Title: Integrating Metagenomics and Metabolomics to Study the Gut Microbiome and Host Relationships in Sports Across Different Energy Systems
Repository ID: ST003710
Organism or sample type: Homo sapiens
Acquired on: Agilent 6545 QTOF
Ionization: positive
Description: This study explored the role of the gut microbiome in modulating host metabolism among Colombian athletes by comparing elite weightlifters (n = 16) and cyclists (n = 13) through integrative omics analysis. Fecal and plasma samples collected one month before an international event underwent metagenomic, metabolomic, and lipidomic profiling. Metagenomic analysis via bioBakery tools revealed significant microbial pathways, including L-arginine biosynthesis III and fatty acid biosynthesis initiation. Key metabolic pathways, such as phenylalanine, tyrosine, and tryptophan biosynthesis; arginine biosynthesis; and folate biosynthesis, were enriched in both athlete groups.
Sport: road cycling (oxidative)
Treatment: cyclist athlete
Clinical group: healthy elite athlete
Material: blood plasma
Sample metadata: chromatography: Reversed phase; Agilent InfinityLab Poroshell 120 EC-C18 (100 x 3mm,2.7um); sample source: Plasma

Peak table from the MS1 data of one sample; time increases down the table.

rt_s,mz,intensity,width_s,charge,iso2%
1048,628.376,6.1e3,34,1,-
1048,546.547,4.6e3,66,-,-
1048,779.576,3.1e3,6,-,-
1048,968.718,1.9e3,11,-,-
1049,566.413,3.7e3,14,-,-
1049,744.171,3.4e3,35,-,-
1049,775.255,3.3e3,34,-,-
1049,895.339,3.1e3,61,-,-
1049,773.648,3.0e3,14,-,-
1049,1060.289,2.7e3,19,-,-
1049,842.619,1.8e3,14,-,-
1050,745.171,2.8e3,37,-,-
1050,567.419,2.8e3,13,-,-
1050,924.022,2.5e3,6,-,-
1050,850.787,2.1e3,12,-,-
1050,717.564,2.0e3,12,-,-
1050,573.448,1.8e3,7,-,-
1050,936.749,1.6e3,13,-,-
1051,69.070,6.8e3,5,-,-
1051,299.351,5.8e3,43,-,-
1051,429.089,5.8e3,8,-,-
1051,57.070,5.3e3,5,-,-
1051,515.414,5.2e3,19,-,-
1051,297.083,5.1e3,6,-,-
1051,149.133,4.7e3,4,-,-
1051,163.148,3.6e3,4,-,-
1051,537.396,3.5e3,16,-,-
1051,149.058,3.2e3,16,-,-
1051,1060.279,2.9e3,14,-,-
1051,974.477,2.2e3,30,-,-
1051,800.613,2.2e3,20,-,-
1051,81.070,1.9e3,4,-,-
1051,764.675,1.7e3,6,-,-
1052,223.064,7.4e3,7,-,-
1052,142.123,7.4e3,6,-,-
1052,726.625,7.1e3,58,-,-
1052,97.101,6.9e3,4,-,-
1052,109.101,6.9e3,6,-,-
1052,121.101,6.8e3,5,-,-
1052,100.076,6.5e3,5,-,-
1052,135.117,5.6e3,8,-,-
1052,107.086,5.3e3,4,-,-
1052,1000.790,5.2e3,6,1,-
1052,111.117,4.8e3,4,-,-
1052,431.353,4.8e3,7,-,-
1052,123.117,4.0e3,7,-,-
1052,111.081,4.0e3,4,-,-
1052,95.086,3.9e3,5,-,-
1052,341.018,3.6e3,7,-,-
1052,741.196,3.5e3,4,-,-
1052,781.189,3.4e3,5,-,-
1052,848.771,3.2e3,44,-,-
1052,430.091,2.9e3,8,-,-
1052,742.198,2.9e3,4,-,-
1052,71.086,2.9e3,13,-,-
1052,782.189,2.8e3,4,-,-
1052,447.346,2.7e3,5,-,-
1052,679.432,2.3e3,6,-,-
1052,796.704,2.0e3,15,-,-
1052,304.333,2.0e3,33,-,-
1053,656.515,2.4e3,12,-,-
1053,874.786,2.0e3,11,-,-
1053,600.469,2.0e3,16,-,-
1054,754.570,4.0e3,32,-,-
1054,972.466,3.7e3,32,-,-
1055,774.254,4.2e3,23,-,-
1055,912.238,3.9e3,32,-,-
1055,398.343,3.3e3,8,-,-
1055,734.616,2.0e3,8,-,-
1055,792.710,1.7e3,11,-,-
1055,864.516,1.7e3,13,-,-
1056,746.167,2.9e3,36,-,-
1056,823.598,1.7e3,9,-,-
1057,819.609,5.8e3,81,-,-
1057,983.058,2.1e3,27,-,-
1057,777.575,2.0e3,10,-,-
1058,347.178,4.0e3,5,-,-
1058,814.572,3.0e3,29,-,-
1058,973.469,3.0e3,31,-,-
1058,774.543,2.8e3,16,-,-
1058,865.490,2.5e3,31,-,-
1058,796.721,2.2e3,11,-,-
1058,948.495,2.1e3,7,-,-
1058,910.515,2.0e3,15,-,-
1058,852.684,1.9e3,19,-,-
1058,772.697,1.5e3,7,-,-
1059,799.603,4.0e3,213,-,-
1059,710.540,2.1e3,7,-,-
1059,740.523,2.1e3,21,-,-
1059,712.545,1.9e3,15,-,-
1059,332.353,1.6e3,7,-,-
1059,795.068,1.6e3,13,-,-
1060,579.499,4.2e3,6,-,-
1060,774.635,2.8e3,13,-,-
1060,922.467,2.2e3,14,-,-
1060,806.058,2.1e3,11,-,-
1060,746.670,1.8e3,9,-,-
1060,846.636,1.5e3,7,-,-
1061,813.679,7.4e3,192,-,-
1061,920.455,4.3e3,49,-,-
